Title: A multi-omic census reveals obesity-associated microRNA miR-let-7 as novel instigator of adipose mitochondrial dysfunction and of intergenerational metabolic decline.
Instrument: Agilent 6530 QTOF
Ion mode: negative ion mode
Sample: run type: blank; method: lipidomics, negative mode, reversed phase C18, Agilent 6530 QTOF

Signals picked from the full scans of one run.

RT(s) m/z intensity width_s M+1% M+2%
340 217.126 1.8e3 7 - -
341 341.113 2.1e3 45 - -
342 265.149 2.0e3 3 - -
345 151.002 2.2e3 163 - -
347 1135.706 1.8e3 7 81 46
348 653.469 2.5e3 7 44 -
350 225.008 2.2e3 6 - -
350 225.005 1.9e3 7 - -
351 454.120 2.3e3 181 - -
351 388.032 1.8e3 165 - -
354 217.126 1.8e3 5 - -
355 591.427 1.6e4 5 43 12
355 547.438 6.9e3 6 37 13
355 101.007 2.0e3 3 - -
355 217.122 1.9e3 7 - -
357 224.028 2.6e3 71 - -
358 489.395 4.4e3 6 33 -
358 376.104 1.8e3 60 - -
359 821.496 3.7e3 8 53 21
360 225.005 1.8e3 7 - -
361 369.303 1.8e3 9 - -
361 637.469 1.8e3 6 - -
362 367.360 1.1e4 15 29 8
362 563.434 4.4e3 8 38 12
362 449.363 1.8e3 14 - -
364 225.008 2.0e3 13 - -
365 473.402 2.9e4 11 34 7
367 561.454 3.8e3 6 36 -
368 422.141 2.1e3 5 - -
369 565.447 2.3e3 6 39 -
370 499.172 2.1e3 105 29 -
371 197.053 1.8e3 44 - -
374 969.609 2.8e3 6 75 31
374 915.598 6.6e3 6 68 28
378 487.381 1.3e4 8 39 12
378 209.007 1.9e3 110 - -
379 381.376 5.1e3 18 34 -
380 561.453 6.1e3 6 38 15
380 291.196 1.9e3 3 - -
384 388.032 1.8e3 9 - -
387 545.457 3.1e3 7 43 -
388 225.007 2.5e3 10 - -
388 209.007 1.9e3 14 - -
390 621.474 4.4e3 15 46 -
390 422.138 1.8e3 11 - -
392 529.461 1.9e3 12 - -
393 233.033 2.5e3 37 - -
396 605.480 1.9e4 6 41 11
396 581.436 2.2e3 5 48 44
401 454.120 2.3e3 252 - -
401 217.126 2.1e3 3 - -
402 341.114 1.9e3 37 - -
402 422.135 2.2e3 13 - -
406 101.005 2.9e3 53 - -
408 217.125 2.0e3 8 - -
410 395.391 6.2e3 12 31 -
412 623.573 2.9e3 6 58 -
413 197.054 1.8e3 15 - -
415 155.003 1.9e3 6 - -
416 579.394 3.9e3 14 60 -
416 305.218 2.0e3 33 - -
416 223.144 1.9e3 7 - -
419 1173.763 2.0e3 6 90 61
419 158.939 1.9e3 4 - -
420 1173.756 1.9e3 6 93 -
420 217.125 2.1e3 7 - -
421 209.007 2.1e3 33 - -
424 421.160 1.8e3 72 - -
425 225.006 2.0e3 4 - -
425 680.620 3.8e3 8 - -
427 794.614 1.8e3 7 58 -
428 681.623 2.1e3 9 31 -
428 233.033 2.2e3 61 - -
429 654.603 2.3e3 11 44 19
431 1197.757 2.3e3 7 89 39
431 293.179 2.9e3 18 - -
432 1175.775 2.8e4 6 79 33
435 572.434 3.8e3 7 47 16
437 59.079 3.5e3 40 - -
438 197.053 2.3e3 34 - -
438 223.145 2.1e3 5 - -
440 341.112 2.0e3 9 - -
440 113.074 3.4e3 4 - -
441 225.012 1.8e3 23 - -
442 155.006 2.0e3 6 - -
442 300.014 1.9e3 9 - -
445 283.037 1.9e3 11 - -
447 415.308 1.8e3 102 - -
447 694.636 3.2e3 10 53 -
449 668.620 2.8e3 9 49 -
449 341.113 2.0e3 71 - -
451 724.645 2.4e3 8 - -
451 358.999 2.2e3 50 - -
452 155.003 1.9e3 10 - -
454 174.005 1.9e3 118 - -
455 155.007 1.9e3 6 - -
456 423.422 2.1e3 8 - -
458 101.005 2.6e3 58 - -
459 358.998 2.4e3 8 - -
459 353.205 1.8e3 63 - -
